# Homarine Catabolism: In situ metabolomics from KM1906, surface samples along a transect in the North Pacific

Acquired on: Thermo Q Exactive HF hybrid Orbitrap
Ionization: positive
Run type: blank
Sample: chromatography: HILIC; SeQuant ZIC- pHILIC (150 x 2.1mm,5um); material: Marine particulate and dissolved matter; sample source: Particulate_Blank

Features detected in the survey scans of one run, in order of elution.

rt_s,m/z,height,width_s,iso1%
1049,123.394,2.7e4,14,-
1050,183.034,5.0e4,21,-
1050,175.990,4.4e4,18,-
1050,100.087,2.5e4,15,-
1051,104.908,8.0e4,148,-
1051,439.995,6.0e4,8,-
1051,260.009,3.7e4,62,-
1051,229.950,3.3e4,28,-
1051,272.970,3.2e4,9,-
1052,497.919,3.5e4,16,-
1053,123.394,3.7e4,33,-
1053,103.551,3.7e4,10,-
1053,131.118,3.5e4,11,-
1053,121.966,3.3e4,9,-
1053,123.544,2.5e4,14,-
1054,122.689,4.0e4,124,-
1054,99.988,3.2e4,16,-
1054,97.001,2.5e4,7,-
1055,105.034,3.8e4,87,-
1056,123.112,3.7e4,6,-
1056,109.102,3.4e4,40,-
1056,183.078,2.9e4,15,-
1057,83.038,7.2e4,11,-
1057,236.074,4.9e4,47,-
1057,120.056,3.5e4,15,-
1057,122.097,3.5e4,11,-
1057,202.040,3.3e4,15,-
1057,227.024,2.9e4,12,-
1057,253.952,2.5e4,4,-
1058,327.001,4.5e4,64,-
1058,350.017,4.2e4,27,-
1058,85.052,3.7e4,23,-
1058,191.957,3.4e4,47,-
1058,122.072,3.4e4,12,-
1059,319.115,8.7e4,17,-
1059,142.048,5.3e4,44,-
1059,227.509,4.8e4,5,-
1059,199.180,3.1e4,20,-
1059,309.992,2.5e4,12,-
1059,324.077,4.5e4,53,-
1059,262.050,4.3e4,18,-
1059,96.056,4.1e4,25,-
1059,289.984,3.6e4,19,-
1059,84.056,3.3e4,27,-
1059,211.097,2.8e4,13,-
1059,164.137,2.6e4,9,-
1060,113.071,2.7e4,18,-
1060,126.021,2.4e4,10,-
1061,116.953,2.5e4,7,-
1062,215.089,5.1e4,8,-
1062,115.012,2.6e4,7,-
1063,360.906,9.8e4,16,-
1063,345.930,8.5e4,12,-
1063,542.941,8.5e4,5,-
1063,135.102,4.2e4,54,-
1063,441.913,3.9e4,20,-
1063,120.973,3.7e4,61,-
1063,183.994,3.3e4,9,-
1063,339.264,3.1e4,22,-
1063,105.074,2.8e4,8,-
1063,102.029,2.7e4,6,-
1063,464.929,2.6e4,11,-
1064,346.927,6.8e4,13,-
1064,247.961,4.7e4,38,-
1064,227.512,4.6e4,24,-
1064,445.926,4.3e4,12,-
1064,97.077,4.3e4,13,-
1064,366.911,4.0e4,9,-
1064,102.536,3.2e4,31,-
1064,99.988,3.0e4,15,-
1064,130.086,2.6e4,6,-
1065,60.058,9.3e4,27,-
1065,143.040,3.7e4,12,-
1065,74.033,3.2e4,14,-
1066,259.937,6.1e4,14,-
1066,325.885,5.9e4,12,-
1066,450.949,4.7e4,16,-
1066,160.023,4.2e4,74,-
1066,274.274,3.9e4,35,-
1066,242.996,3.4e4,9,-
1066,126.066,3.1e4,32,-
1066,118.986,3.1e4,9,-
1066,603.895,2.9e4,10,-
1066,309.992,2.7e4,21,-
1067,98.978,5.7e4,25,-
1067,319.880,4.6e4,20,-
1067,425.935,4.6e4,13,-
1067,159.065,3.5e4,64,-
1067,323.910,2.6e4,5,-
1068,89.072,3.6e4,15,-
1068,131.118,3.3e4,11,-
1069,355.934,2.5e4,5,-
1069,227.511,4.5e4,12,-
1069,202.040,2.7e4,12,-
1070,157.134,2.6e4,21,-
1071,83.018,7.4e4,31,-
1071,353.936,5.9e4,91,-
1071,183.078,4.2e4,17,-
1071,225.038,2.7e4,35,-
1071,141.091,2.6e4,12,-
